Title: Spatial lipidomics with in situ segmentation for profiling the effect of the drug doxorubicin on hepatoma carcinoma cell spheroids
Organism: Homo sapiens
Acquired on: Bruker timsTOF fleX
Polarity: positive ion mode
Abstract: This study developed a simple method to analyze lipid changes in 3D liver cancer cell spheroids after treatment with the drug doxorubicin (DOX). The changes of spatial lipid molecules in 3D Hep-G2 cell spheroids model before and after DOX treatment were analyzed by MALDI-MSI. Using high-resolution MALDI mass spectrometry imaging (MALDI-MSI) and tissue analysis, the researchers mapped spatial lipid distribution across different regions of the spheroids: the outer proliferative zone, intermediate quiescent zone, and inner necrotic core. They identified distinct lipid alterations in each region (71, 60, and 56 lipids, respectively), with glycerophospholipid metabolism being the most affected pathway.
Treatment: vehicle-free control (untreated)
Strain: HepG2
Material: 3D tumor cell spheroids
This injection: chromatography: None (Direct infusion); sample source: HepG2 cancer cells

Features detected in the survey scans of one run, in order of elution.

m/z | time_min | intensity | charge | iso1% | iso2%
239.103 | 14.42 | 7.9e3 | 1 | 9 | 4
361.967 | 14.44 | 1.5e4 | 1 | 35 | 9
344.965 | 14.44 | 6.0e3 | 1 | 21 | 6
273.036 | 14.44 | 2.7e4 | 1 | 17 | -
433.233 | 14.44 | 5.9e3 | 1 | 34 | 11
381.813 | 14.45 | 2.3e4 | - | - | -
495.708 | 14.45 | 1.5e4 | - | - | -
364.811 | 14.45 | 8.4e3 | - | - | -
333.014 | 14.45 | 7.0e3 | 1 | 15 | -
250.916 | 14.45 | 6.7e3 | 1 | 11 | -
246.806 | 14.45 | 4.9e3 | - | - | -
283.057 | 14.45 | 1.0e4 | - | - | -
301.067 | 14.45 | 9.7e3 | 1 | 14 | -
754.526 | 14.46 | 5.1e3 | - | - | -
395.111 | 14.46 | 1.9e4 | 1 | 15 | 3
283.066 | 14.46 | 7.1e3 | 1 | 10 | -
457.014 | 14.46 | 6.6e3 | - | - | -
261.084 | 14.46 | 4.8e3 | - | - | -
273.036 | 14.47 | 1.3e4 | 1 | 18 | -
457.014 | 14.47 | 5.8e3 | - | - | -
395.111 | 14.47 | 7.7e3 | 1 | 21 | 4
381.813 | 14.47 | 2.3e4 | - | - | -
495.708 | 14.47 | 1.7e4 | - | - | -
610.610 | 14.47 | 7.1e3 | - | - | -
494.715 | 14.47 | 6.4e3 | - | - | -
760.575 | 14.48 | 1.7e4 | 1 | 44 | -
732.544 | 14.48 | 1.3e4 | 1 | 47 | 22
273.035 | 14.48 | 1.2e4 | 1 | 16 | -
706.529 | 14.48 | 6.0e3 | 1 | 41 | -
782.557 | 14.48 | 7.3e3 | 1 | 54 | 27
754.526 | 14.48 | 5.5e3 | 1 | 41 | -
786.591 | 14.49 | 8.2e3 | 1 | 52 | -
273.036 | 14.51 | 1.2e4 | 1 | 15 | -
758.560 | 14.51 | 6.1e3 | - | - | -
366.104 | 14.52 | 1.6e4 | - | - | -
457.014 | 14.52 | 5.8e3 | - | - | -
283.065 | 14.53 | 7.4e3 | - | - | -
261.084 | 14.54 | 7.7e3 | 1 | 14 | -
239.102 | 14.54 | 6.5e3 | 1 | 12 | 5
184.070 | 14.55 | 9.5e3 | 1 | 6 | 2
361.967 | 14.56 | 1.6e4 | - | - | -
250.916 | 14.56 | 8.9e3 | - | - | -
433.233 | 14.56 | 7.3e3 | 1 | 37 | -
362.973 | 14.56 | 6.4e3 | 1 | 17 | -
344.965 | 14.56 | 5.3e3 | 1 | 23 | -
760.575 | 14.56 | 5.9e3 | 1 | 46 | -
732.544 | 14.56 | 5.9e3 | 1 | 41 | 29
333.014 | 14.57 | 9.4e3 | 1 | 17 | -
283.056 | 14.57 | 1.3e4 | 1 | 32 | -
301.067 | 14.57 | 8.8e3 | 1 | 19 | -
361.967 | 14.57 | 1.1e4 | 1 | 38 | -
357.973 | 14.57 | 8.1e3 | 1 | 33 | 15
375.983 | 14.57 | 5.1e3 | 1 | 27 | 8
247.085 | 14.57 | 4.8e3 | 1 | 17 | -
395.111 | 14.58 | 1.2e4 | 1 | 14 | -
457.014 | 14.58 | 4.9e3 | - | - | -
761.578 | 14.60 | 5.4e3 | - | - | -
706.528 | 14.60 | 4.8e3 | 1 | 38 | 13
273.035 | 14.60 | 1.4e4 | 1 | 18 | -
732.544 | 14.60 | 9.3e3 | 1 | 45 | 29
754.526 | 14.60 | 5.2e3 | - | - | -
760.575 | 14.61 | 1.2e4 | - | - | -
782.557 | 14.61 | 8.3e3 | 1 | 47 | 21
786.591 | 14.61 | 7.0e3 | 1 | 49 | -
808.572 | 14.61 | 4.8e3 | - | - | -
457.014 | 14.61 | 5.1e3 | 1 | 11 | -
395.111 | 14.62 | 1.0e4 | 1 | 16 | -
283.066 | 14.62 | 5.9e3 | 1 | 11 | 5
273.035 | 14.63 | 1.4e4 | - | - | -
283.066 | 14.63 | 5.2e3 | - | - | -
273.035 | 14.64 | 7.0e3 | 1 | 19 | 5
395.111 | 14.65 | 2.5e4 | 1 | 15 | 3
261.084 | 14.65 | 7.2e3 | 1 | 11 | -
283.065 | 14.65 | 4.9e3 | - | - | -
184.070 | 14.66 | 7.6e3 | - | - | -
273.035 | 14.68 | 2.0e4 | - | - | -
361.967 | 14.68 | 1.0e4 | 1 | 38 | 7
273.036 | 14.68 | 2.6e4 | 1 | 18 | -
333.014 | 14.68 | 7.3e3 | 1 | 17 | -
361.967 | 14.68 | 6.4e3 | - | - | -
283.057 | 14.69 | 8.3e3 | 1 | 23 | -
381.813 | 14.69 | 7.3e3 | - | - | -
357.973 | 14.69 | 6.0e3 | 1 | 23 | -
246.806 | 14.69 | 5.4e3 | - | - | -
496.715 | 14.70 | 2.0e4 | - | - | -
382.820 | 14.70 | 1.6e4 | - | - | -
381.813 | 14.70 | 9.1e3 | - | - | -
457.014 | 14.70 | 6.5e3 | 1 | 14 | -
495.708 | 14.70 | 5.7e3 | - | - | -
758.560 | 14.70 | 5.5e3 | - | - | -
457.014 | 14.71 | 5.9e3 | 1 | 15 | -
760.575 | 14.72 | 1.4e4 | - | - | -
732.544 | 14.72 | 1.1e4 | - | - | -
786.590 | 14.72 | 8.1e3 | 1 | 48 | -
706.529 | 14.72 | 5.3e3 | 1 | 42 | 11
782.557 | 14.72 | 7.9e3 | 1 | 42 | 23
754.526 | 14.72 | 4.8e3 | 1 | 49 | -
761.578 | 14.72 | 6.9e3 | 1 | 26 | 7
733.548 | 14.72 | 4.9e3 | - | - | -
283.066 | 14.74 | 6.3e3 | - | - | -
